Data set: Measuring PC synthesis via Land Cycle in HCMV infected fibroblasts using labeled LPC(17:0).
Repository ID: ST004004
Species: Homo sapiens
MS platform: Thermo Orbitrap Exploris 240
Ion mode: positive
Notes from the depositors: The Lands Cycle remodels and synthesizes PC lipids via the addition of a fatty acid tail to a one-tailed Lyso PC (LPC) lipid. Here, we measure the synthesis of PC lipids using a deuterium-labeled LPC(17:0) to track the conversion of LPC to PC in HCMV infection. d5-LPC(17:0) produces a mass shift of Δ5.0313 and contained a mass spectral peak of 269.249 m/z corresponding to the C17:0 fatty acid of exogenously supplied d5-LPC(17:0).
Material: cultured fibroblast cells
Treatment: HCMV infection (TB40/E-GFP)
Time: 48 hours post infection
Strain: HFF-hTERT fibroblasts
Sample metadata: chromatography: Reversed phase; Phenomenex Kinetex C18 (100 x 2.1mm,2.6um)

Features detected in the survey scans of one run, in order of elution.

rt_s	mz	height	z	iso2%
1149	439.126	2.7e4	-	-
1149	540.332	2.7e4	-	-
1150	536.337	4.5e4	-	-
1150	946.879	4.1e4	-	-
1150	963.913	3.0e4	-	-
1150	705.519	2.9e4	-	-
1150	459.191	2.8e4	-	-
1150	719.535	2.7e4	-	-
1150	584.473	2.7e4	-	-
1150	242.248	2.5e4	-	-
1151	441.362	2.6e4	-	-
1151	763.729	3.6e4	-	-
1151	541.447	2.6e4	-	-
1152	450.212	3.0e4	-	-
1152	305.269	3.3e4	-	-
1152	726.436	3.0e4	-	-
1152	645.576	2.8e4	-	-
1152	966.849	2.7e4	-	-
1153	457.199	3.6e4	-	-
1153	744.447	3.1e4	-	-
1153	276.196	3.0e4	-	-
1154	256.046	2.7e4	-	-
1154	954.848	2.4e4	-	-
1155	532.448	5.8e4	-	-
1155	282.279	4.7e4	-	-
1155	503.108	4.2e4	-	-
1155	450.285	3.5e4	-	-
1155	849.774	3.3e4	-	-
1155	284.141	3.3e4	-	-
1155	280.162	3.2e4	-	-
1155	635.465	2.8e4	-	-
1155	359.028	2.7e4	-	-
1155	721.414	2.4e4	-	-
1156	420.247	4.2e4	-	-
1156	784.730	2.9e4	-	-
1156	230.248	2.5e4	-	-
1156	748.541	3.0e4	-	-
1156	773.275	2.6e4	-	-
1157	439.462	4.2e4	-	-
1157	512.337	3.4e4	-	-
1157	508.192	2.9e4	-	-
1157	690.500	3.3e4	-	-
1157	555.351	3.0e4	-	-
1157	435.214	2.6e4	-	-
1158	665.460	4.0e4	-	-
1158	786.494	3.5e4	-	-
1158	485.159	3.5e4	-	-
1158	352.306	3.2e4	-	-
1158	799.403	2.7e4	-	-
1158	511.280	2.4e4	-	-
1159	614.484	2.8e4	-	-
1159	261.148	2.7e4	-	-
1159	942.848	3.6e4	-	-
1159	495.272	3.6e4	-	-
1159	836.239	3.2e4	-	-
1159	627.235	3.0e4	-	-
1159	236.173	2.8e4	-	-
1159	930.848	2.6e4	-	-
1160	526.431	4.6e4	-	-
1160	492.332	3.7e4	-	-
1160	480.323	3.4e4	-	-
1160	671.128	3.0e4	-	-
1160	461.290	2.7e4	-	-
1160	517.335	2.7e4	-	-
1161	438.379	3.4e4	-	-
1161	468.389	2.7e4	-	-
1161	505.328	2.5e4	-	-
1161	509.456	2.8e4	-	-
1162	279.249	3.1e4	-	-
1162	544.457	2.6e4	-	-
1162	540.332	2.6e4	-	-
1163	299.164	2.4e4	-	-
1163	520.328	2.4e4	-	-
1163	458.140	2.5e4	-	-
1163	518.449	2.5e4	-	-
1164	513.416	2.7e4	-	-
1164	647.298	2.6e4	-	-
1164	621.497	2.5e4	-	-
1164	882.760	3.0e4	-	-
1164	349.259	2.6e4	-	-
1164	593.111	2.5e4	-	-
1166	284.141	3.5e4	-	-
1166	459.191	2.8e4	-	-
1166	383.173	2.5e4	-	-
1166	313.274	2.5e4	-	-
1167	468.169	3.3e4	-	-
1167	280.162	3.0e4	-	-
1168	217.107	2.9e4	-	-
1168	352.306	2.6e4	-	-
1168	216.923	3.6e4	-	-
1168	658.589	3.5e4	-	-
1168	946.879	3.4e4	-	-
1168	379.305	2.7e4	-	-
1168	534.342	2.6e4	-	-
1169	681.484	2.6e4	-	-
1169	663.612	4.8e4	-	-
1169	321.264	3.5e4	-	-
1169	906.846	2.8e4	-	-
1169	236.173	2.6e4	-	-
1170	878.730	3.1e4	-	-
1170	359.371	2.8e4	-	-
1170	880.745	2.8e4	-	-
1170	614.181	2.6e4	-	-
1170	824.770	2.5e4	-	-
1171	507.351	3.3e4	-	-
1171	489.340	3.2e4	-	-
1171	574.203	2.4e4	-	-
1171	966.848	2.6e4	-	-
1171	744.447	2.4e4	-	-
1172	540.447	3.2e4	-	-
1172	838.786	2.7e4	-	-
1172	644.494	2.6e4	-	-
1172	577.200	2.4e4	-	-
1173	705.519	3.7e4	-	-
1173	317.172	3.0e4	-	-
1173	979.852	2.9e4	-	-
1173	497.279	2.7e4	-	-
1173	508.369	2.5e4	-	-
1173	989.928	3.4e4	-	-
1173	459.134	2.6e4	-	-
1174	666.312	3.0e4	-	-
1174	907.261	4.6e4	1	-
1174	836.238	2.5e4	-	-
1176	613.515	3.9e4	-	-
1176	419.141	3.2e4	-	-
1176	475.074	3.1e4	-	-
1176	908.776	3.2e4	-	-
1176	437.324	3.2e4	-	-
1177	496.421	2.9e4	-	-
1177	461.290	2.5e4	-	-
1178	281.051	3.6e4	-	-
1178	594.262	2.6e4	-	-
1178	341.175	3.6e4	-	-
1178	534.342	2.8e4	-	-
1178	671.128	2.7e4	-	-
1178	508.192	2.4e4	-	-
1179	659.448	2.6e4	-	-
1180	603.140	4.3e4	-	-
1180	701.254	3.7e4	-	-
1180	836.237	3.0e4	-	-
1180	217.107	2.7e4	-	-
1180	544.457	3.0e4	-	-
1180	660.593	2.6e4	-	-
1181	904.745	3.8e4	-	-
1181	474.321	3.2e4	-	-
1181	378.218	3.2e4	-	-
1181	541.447	2.9e4	-	-
1181	305.269	2.7e4	-	-
1181	349.259	2.7e4	-	-
1181	895.758	2.6e4	-	-
1181	602.526	2.6e4	-	-
1181	455.377	2.4e4	-	-
1181	718.532	6.0e4	-	-
1181	944.863	5.0e4	-	-
1181	933.867	4.2e4	-	-
1181	972.894	4.1e4	-	-
1181	970.879	4.1e4	-	-
1181	963.914	4.0e4	-	-
1181	773.366	3.7e4	-	-
1181	879.820	3.5e4	-	-
1181	330.337	3.4e4	-	-
1181	517.335	3.2e4	-	-
1181	968.863	3.2e4	-	-
1181	461.290	3.1e4	-	-
1181	768.414	2.9e4	-	-
1181	849.774	2.9e4	-	-
1181	752.401	2.7e4	-	-
1181	784.730	2.5e4	-	-
1181	557.452	2.5e4	-	-
1181	954.848	2.5e4	-	-
1182	906.761	3.4e4	-	-
1182	450.212	2.6e4	-	-
1182	659.413	2.6e4	-	-
1182	530.421	2.4e4	-	-
1183	360.208	3.7e4	-	-
1183	439.126	2.8e4	-	-
1183	762.558	2.6e4	-	-
1183	439.188	2.4e4	-	-
1183	878.729	2.9e4	-	-
1184	518.347	2.6e4	-	-
1184	744.447	2.5e4	-	-
1185	935.883	4.5e4	-	-
1185	773.275	2.5e4	-	-
1185	614.485	2.4e4	-	-
1186	420.247	3.6e4	-	-
1186	276.196	2.8e4	-	-
1186	838.786	3.5e4	-	-
1187	512.416	3.4e4	-	-
1187	942.848	3.1e4	1	-
1187	673.608	3.1e4	-	-
1188	459.191	3.4e4	-	-
1188	748.542	2.9e4	-	-
1188	505.327	3.2e4	-	-
1188	659.413	2.8e4	-	-
1188	704.588	2.5e4	-	-
1189	279.249	2.8e4	-	-
1189	359.028	2.6e4	-	-
1190	457.199	3.8e4	-	-
1190	600.468	3.2e4	-	-
1190	359.371	2.8e4	-	-
1190	313.274	2.6e4	-	-
1190	508.369	2.5e4	-	-
1190	321.264	3.6e4	-	-
1190	325.141	2.8e4	-	-
1190	681.484	2.7e4	-	-
1190	371.306	2.7e4	-	-
1190	236.173	2.6e4	-	-
1191	617.467	4.8e4	-	-
1191	555.351	2.8e4	-	-
1191	557.212	2.5e4	-	-
1192	614.485	3.2e4	-	-
1192	930.846	2.5e4	-	-
1192	574.410	2.9e4	-	-
1193	395.182	2.9e4	-	-
1193	551.371	2.9e4	-	-
1193	439.188	2.5e4	-	-
1193	870.755	2.4e4	-	-
1193	217.107	3.2e4	-	-
1193	904.745	2.6e4	-	-
1193	252.115	2.6e4	-	-
1196	762.558	2.4e4	-	-
1197	556.442	4.1e4	-	-
1197	804.505	3.6e4	-	-
1197	541.447	3.2e4	-	-
1197	522.370	3.0e4	-	-
1197	602.526	2.8e4	-	-
1197	261.149	2.6e4	-	-
1197	722.528	2.6e4	-	-
1197	544.457	2.5e4	-	-
1197	379.305	2.5e4	-	-
1197	518.223	2.4e4	-	-
1197	419.141	3.2e4	-	-
1197	557.212	2.8e4	-	-
1197	349.259	2.4e4	-	-
1198	489.340	2.8e4	-	-
1199	291.253	2.6e4	-	-
1199	305.269	2.4e4	-	-
1200	359.029	2.8e4	-	-
1200	784.730	3.2e4	-	-
1200	596.394	2.7e4	-	-
1200	284.141	2.5e4	-	-
1200	459.133	2.5e4	-	-
1200	236.173	2.4e4	-	-
1201	285.154	4.7e4	-	-
1201	225.043	4.6e4	-	-
1201	428.279	3.6e4	-	-
1201	666.312	3.4e4	-	-
1201	509.456	3.1e4	-	-
1201	671.128	2.8e4	-	-
1201	504.359	2.6e4	-	-
1202	963.914	4.8e4	-	-
1202	540.332	4.1e4	-	-
1202	947.882	4.0e4	-	-
1202	946.879	4.0e4	-	-
1202	918.848	3.9e4	-	-
1202	408.238	3.8e4	-	-
1202	970.878	3.8e4	-	-
1202	474.285	3.6e4	-	-
1202	645.576	3.5e4	-	-
1202	492.332	3.5e4	-	-
1202	945.867	3.3e4	-	-
1202	838.786	3.3e4	-	-
1202	641.547	3.2e4	-	-
1202	512.416	3.1e4	-	-
1202	763.729	3.1e4	-	-
1202	647.298	2.8e4	-	-
1202	270.206	2.6e4	-	-
1202	614.180	2.6e4	-	-
1202	705.519	2.6e4	-	-
1202	475.075	2.5e4	-	-
1202	574.410	2.4e4	-	-
1202	352.306	3.2e4	-	-
1202	464.301	2.9e4	-	-
1202	276.196	2.5e4	-	-
1202	496.421	2.4e4	-	-
1203	658.589	3.3e4	-	-
1203	559.425	2.7e4	-	-
1203	379.305	2.5e4	-	-
1203	757.357	3.5e4	-	-
1203	600.468	2.6e4	-	-
1204	438.379	3.2e4	-	-
1205	906.847	3.6e4	-	-
1205	364.160	3.3e4	-	-
1205	447.904	2.4e4	-	-
1205	502.316	2.4e4	-	-
1206	236.173	2.4e4	-	-
1207	707.356	5.1e4	-	-
1207	989.928	3.8e4	-	-
1207	675.508	3.7e4	-	-
1207	635.465	3.6e4	-	-
1207	786.494	3.4e4	-	-
1207	349.259	2.7e4	-	-
1207	508.192	2.5e4	-	-
1207	584.473	2.5e4	-	-
1208	665.460	3.1e4	-	-
1208	459.191	2.9e4	-	-
1209	415.272	4.2e4	-	-
1209	395.182	2.6e4	-	-
1209	359.029	2.4e4	-	-
1210	895.758	3.1e4	-	-
1210	621.498	2.9e4	-	-
1210	966.848	2.7e4	-	-
1210	585.483	4.4e4	-	-
1210	419.141	3.0e4	-	-
1211	379.131	3.5e4	-	-
1211	704.588	2.5e4	-	-
1212	673.608	2.5e4	-	-
1212	468.390	2.4e4	-	-
1212	217.107	3.0e4	-	-
1212	284.141	2.9e4	-	-
1212	450.212	2.9e4	-	-
1212	836.238	2.8e4	-	-
1212	435.214	2.7e4	-	-
1212	317.172	2.4e4	-	-
1213	968.863	4.0e4	-	-
1213	906.760	3.6e4	-	-
1213	489.415	2.9e4	-	-
1214	256.046	2.5e4	-	-
1214	663.612	3.6e4	-	-
1214	744.447	3.3e4	-	-
1214	475.074	3.0e4	-	-
1214	574.410	2.9e4	-	-
1214	341.305	2.9e4	-	-
1215	748.541	2.8e4	-	-
1215	508.369	2.6e4	-	-
1215	731.617	2.5e4	-	-
1216	450.285	3.5e4	-	-
1216	635.465	2.6e4	-	-
1216	621.497	2.4e4	-	-
1217	465.377	5.1e4	-	-
1217	226.216	3.3e4	-	-
1217	602.526	3.0e4	-	-
1217	824.770	2.5e4	-	-
1217	645.576	2.5e4	-	-
1217	559.425	2.4e4	-	-
1217	660.614	2.4e4	-	-
1217	772.274	3.7e4	1	-
1217	701.254	3.5e4	-	-
1217	505.327	2.9e4	-	-
1217	577.199	2.7e4	-	-
1217	325.141	2.7e4	-	-
1217	282.222	2.6e4	-	-
1217	379.305	2.5e4	-	-
1218	766.581	4.5e4	-	-
1218	520.328	3.5e4	-	-
1218	461.290	2.8e4	-	-
1218	488.873	2.6e4	-	-
1218	879.820	2.5e4	-	-
1219	574.316	5.3e4	-	-
1219	908.259	3.4e4	-	-
1219	906.846	3.0e4	-	-
1219	226.180	2.7e4	-	-
1219	504.359	2.7e4	-	-
1219	555.351	2.5e4	-	-
1219	439.188	2.9e4	-	-
1219	784.730	2.4e4	-	-
1220	390.228	4.2e4	-	-
1220	930.847	3.5e4	1	-
1220	658.589	3.3e4	-	-
1220	551.371	2.9e4	-	-
1220	989.929	2.8e4	-	-
1220	686.620	2.8e4	-	-
1220	507.351	2.7e4	-	-
1220	492.332	2.7e4	-	-
1220	972.896	3.8e4	-	-
1220	517.142	3.7e4	-	-
1220	904.745	3.2e4	-	-
1220	661.357	2.7e4	-	-
1220	498.901	2.5e4	-	-
1221	968.863	3.0e4	-	-
1221	594.262	2.9e4	-	-
1221	321.263	2.9e4	-	-
1221	882.761	2.8e4	-	-
1221	673.608	2.6e4	-	-
1221	403.223	2.5e4	-	-
1222	493.258	3.1e4	-	-
1222	744.447	2.8e4	-	-
1222	455.377	2.5e4	-	-
1222	511.280	3.1e4	-	-
1223	906.761	3.0e4	-	-
1223	458.139	2.5e4	-	-
1223	236.173	2.5e4	-	-
1224	851.789	3.1e4	-	-
1224	341.175	2.8e4	-	-
1224	534.343	3.0e4	-	-
1224	540.331	2.6e4	-	-
1224	507.315	2.5e4	-	-
1224	419.141	2.4e4	-	-
1225	786.494	3.3e4	-	-
1225	799.404	2.8e4	-	-
1226	794.448	3.1e4	-	-
1226	603.451	2.7e4	-	-
1226	824.770	2.4e4	-	-
1226	313.274	2.4e4	-	-
1226	468.169	3.6e4	-	-
1226	666.312	3.0e4	-	-
1226	509.456	2.7e4	-	-
1226	359.028	2.4e4	-	-
1226	489.303	2.4e4	-	-
1227	665.460	2.9e4	-	-
